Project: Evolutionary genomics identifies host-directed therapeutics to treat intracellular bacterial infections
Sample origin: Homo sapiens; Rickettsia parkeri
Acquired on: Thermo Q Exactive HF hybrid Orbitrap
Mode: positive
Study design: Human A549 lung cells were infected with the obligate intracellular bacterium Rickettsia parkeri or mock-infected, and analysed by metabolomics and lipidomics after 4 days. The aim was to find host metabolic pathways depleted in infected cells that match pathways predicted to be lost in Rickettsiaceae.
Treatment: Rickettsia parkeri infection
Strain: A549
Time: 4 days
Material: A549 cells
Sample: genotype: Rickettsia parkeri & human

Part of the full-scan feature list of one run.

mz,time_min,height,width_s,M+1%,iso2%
210.0583,5.21,3.0e5,66,-,-
104.0892,5.21,2.1e6,3,-,-
60.0810,5.21,8.2e5,6,-,-
139.9633,5.21,4.0e5,4,-,-
204.0979,5.21,3.7e5,15,-,-
91.0542,5.21,3.1e5,3,-,-
265.1216,5.22,5.3e5,3,-,-
103.1312,5.22,4.0e5,5,-,-
122.0964,5.22,3.0e5,26,-,-
155.1178,5.22,2.9e5,5,-,-
705.5814,5.23,1.4e6,4,-,-
701.5589,5.23,6.5e5,4,55,-
318.3001,5.23,2.9e5,4,-,-
216.0957,5.23,7.1e5,2,-,-
214.1008,5.23,6.0e5,4,-,-
95.0491,5.23,3.9e5,10,-,-
730.5333,5.23,3.5e5,2,-,-
91.0583,5.23,3.4e5,5,-,-
140.9617,5.23,3.3e5,22,-,-
60.0573,5.23,3.2e5,4,-,-
502.2927,5.25,5.3e5,5,25,-
689.5588,5.25,4.5e5,4,-,-
198.1765,5.25,3.4e5,87,-,-
254.2226,5.25,2.8e5,18,-,-
492.3081,5.25,2.8e5,5,-,-
141.9833,5.25,2.4e5,11,-,-
373.2445,5.25,2.3e5,4,-,-
226.2164,5.25,2.3e5,58,-,-
159.1572,5.26,2.5e5,5,-,-
190.0895,5.26,2.4e5,13,-,-
675.5433,5.27,8.7e5,3,54,-
287.2327,5.27,3.1e5,5,-,-
72.0808,5.27,1.2e6,10,-,-
224.9956,5.28,8.3e5,21,-,-
77.0390,5.28,3.6e5,5,-,-
158.1539,5.29,2.0e6,7,-,-
438.2977,5.29,1.9e6,5,30,-
528.3929,5.29,6.4e5,5,-,-
104.1037,5.29,6.2e5,3,-,-
234.0970,5.29,4.6e5,47,-,-
300.1917,5.29,4.6e5,5,-,-
214.1011,5.29,4.2e5,4,-,-
288.1916,5.29,3.0e5,3,-,-
510.3560,5.29,2.7e5,5,-,-
160.1161,5.29,2.7e5,8,-,-
338.3416,5.29,3.0e5,11,-,-
131.1179,5.30,3.9e5,9,-,-
195.1227,5.30,2.7e5,58,-,-
196.1590,5.30,2.4e5,23,-,-
520.3396,5.31,8.5e5,12,26,-
134.0811,5.31,4.1e5,12,-,-
236.1127,5.31,3.0e5,10,-,-
228.1958,5.31,2.9e5,14,-,-
468.3084,5.31,2.3e6,5,26,-
88.0215,5.31,1.3e6,4,-,-
132.1019,5.31,1.3e6,30,-,-
114.0913,5.31,1.2e6,41,-,-
215.1753,5.31,2.6e5,3,-,-
510.3922,5.33,9.9e5,5,40,-
290.9730,5.33,6.3e5,14,-,-
518.3220,5.33,5.8e5,5,-,-
466.2929,5.33,2.8e5,6,27,-
506.3603,5.33,2.4e5,3,-,-
508.3760,5.34,2.1e6,7,31,-
83.0604,5.34,2.0e6,1,-,-
274.1759,5.34,1.5e6,10,16,-
329.0049,5.34,5.6e5,87,-,-
124.0828,5.34,2.8e5,6,-,-
193.0525,5.34,2.6e5,8,-,-
191.0569,5.34,2.4e5,11,-,-
61.0398,5.35,1.1e6,3,-,-
60.0446,5.35,1.1e6,32,-,-
192.0468,5.35,2.4e5,5,-,-
83.0604,5.36,1.9e6,5,-,-
191.0404,5.36,2.4e5,11,-,-
100.0757,5.36,2.3e6,8,-,-
480.3447,5.37,9.8e5,3,35,-
77.0390,5.37,3.3e5,3,-,-
84.0808,5.38,2.4e6,5,-,-
253.1181,5.38,1.3e6,3,13,-
258.1699,5.38,1.2e6,5,15,-
61.0398,5.38,1.2e6,6,-,-
285.9941,5.38,4.8e5,13,-,-
118.1226,5.38,2.4e5,25,-,-
88.0215,5.39,1.8e6,5,5,-
166.0723,5.40,1.0e6,9,10,-
452.2771,5.40,3.3e5,5,32,-
280.9444,5.41,2.9e5,13,-,-
112.1121,5.41,2.4e6,7,-,-
100.0759,5.41,2.1e6,2,-,-
88.0216,5.41,1.8e6,5,-,-
362.1854,5.41,3.3e5,4,-,-
435.0088,5.41,3.0e5,9,-,-
302.1960,5.42,2.0e6,5,17,-
174.0219,5.42,3.3e5,12,-,-
214.1015,5.43,5.3e5,4,-,-
192.0469,5.43,2.5e5,6,-,-
77.0390,5.43,3.6e5,5,-,-
483.3280,5.44,2.5e5,8,-,-
84.0808,5.45,2.0e6,4,-,-
132.1019,5.45,1.2e6,16,9,-
480.3087,5.45,4.5e5,8,-,-
130.0862,5.45,4.1e5,5,-,-
148.0968,5.45,2.4e5,7,-,-
524.3712,5.46,1.6e6,3,33,-
334.2950,5.46,3.7e5,3,-,-
487.3525,5.46,2.7e5,5,32,-
152.0472,5.46,1.5e6,3,-,-
217.0681,5.46,3.5e5,9,-,-
214.0773,5.47,6.6e5,35,-,-
529.3992,5.48,2.1e6,3,28,7
293.1905,5.48,6.6e5,5,30,-
180.0689,5.48,4.6e5,8,-,-
585.3743,5.48,3.4e5,5,-,-
169.2570,5.48,2.3e6,3,5,-
68.1295,5.48,1.2e6,4,-,-
66.1154,5.48,7.8e5,5,-,-
304.1866,5.48,2.8e5,3,-,-
100.0757,5.49,2.1e6,4,-,-
84.0810,5.49,1.8e6,2,-,-
84.1259,5.49,5.2e5,5,-,-
104.0706,5.50,3.2e5,10,-,-
155.0538,5.50,2.4e5,11,-,-
76.0757,5.51,2.5e6,3,-,-
454.2927,5.52,4.8e5,7,-,-
244.1543,5.52,3.9e5,8,15,-
127.0726,5.53,1.4e6,8,-,-
508.3761,5.53,4.4e5,4,27,-
76.0757,5.54,2.4e6,4,3,-
102.1277,5.55,2.4e6,2,-,-
175.1077,5.55,2.4e6,7,11,-
141.9585,5.55,2.6e6,20,-,-
259.1474,5.55,6.4e5,6,13,-
152.0472,5.56,2.0e6,8,6,33
241.2274,5.56,5.7e5,6,18,-
440.3135,5.56,3.9e5,7,24,-
466.3291,5.57,3.2e5,3,32,-
482.3603,5.58,2.8e6,3,27,5
294.1446,5.58,3.1e5,4,-,-
304.1864,5.59,2.5e5,4,-,-
83.0604,5.59,1.3e6,5,-,-
102.1277,5.61,2.2e6,20,-,-
468.3082,5.61,9.5e5,3,22,-
502.2924,5.61,3.0e5,3,29,-
224.2006,5.61,2.4e5,58,21,-
426.1690,5.62,3.4e5,3,27,-
438.2976,5.62,1.8e6,3,21,-
84.0808,5.62,1.6e6,8,-,-
214.1016,5.63,6.1e5,16,-,-
77.0390,5.63,4.7e5,26,-,-
214.0737,5.63,2.3e5,18,-,-
133.0971,5.64,2.6e5,6,-,-
130.0862,5.65,5.9e5,6,-,-
121.0688,5.65,4.4e5,5,15,-
214.1051,5.65,2.8e5,20,-,-
260.1603,5.66,2.0e6,7,14,-
279.1701,5.66,1.8e6,10,21,-
357.2128,5.66,4.1e5,3,-,-
112.1123,5.66,1.7e6,3,-,-
102.0549,5.66,1.1e6,6,9,-
205.1181,5.66,5.8e5,5,-,-
74.0713,5.66,3.3e5,6,-,-
387.2235,5.66,2.5e5,5,-,-
83.0603,5.68,1.4e6,2,-,-
60.0639,5.68,1.0e6,32,-,-
114.0662,5.68,9.1e5,13,-,-
159.1127,5.68,5.7e5,5,-,-
149.0233,5.68,3.6e5,99,-,-
760.5112,5.68,3.5e5,4,41,-
100.0505,5.68,2.3e5,7,-,-
135.1015,5.69,6.7e5,33,-,-
88.0757,5.69,1.9e6,5,5,-
130.0974,5.69,6.3e5,6,-,-
60.0576,5.69,3.2e5,25,-,-
452.2770,5.69,2.5e5,4,23,-
127.1229,5.70,1.9e6,2,-,-
734.4961,5.70,4.5e5,7,43,-
135.1288,5.70,4.2e5,6,-,-
70.0652,5.70,2.6e5,65,-,-
84.0808,5.72,1.8e6,7,-,-
482.3241,5.72,9.0e5,3,27,-
185.1647,5.72,6.6e5,6,-,-
214.0994,5.72,5.5e5,17,-,-
100.0757,5.73,2.3e6,19,-,-
112.1120,5.73,1.8e6,3,-,-
480.3082,5.73,4.5e5,3,27,-
137.1414,5.73,4.2e5,6,-,-
487.3520,5.73,2.5e5,3,28,-
430.2656,5.73,3.9e5,3,25,-
127.1229,5.74,2.4e6,5,8,-
405.9677,5.74,7.4e5,4,15,29
403.2547,5.74,3.5e5,6,-,-
812.5429,5.75,4.5e5,4,50,-
84.0808,5.75,1.6e6,7,-,-
814.5575,5.75,3.0e5,4,66,-
123.0552,5.76,2.8e6,55,-,-
444.2814,5.76,2.4e5,3,-,-
241.2035,5.77,5.3e5,2,25,-
116.1070,5.77,3.3e5,7,-,-
259.1474,5.77,2.4e5,7,-,-
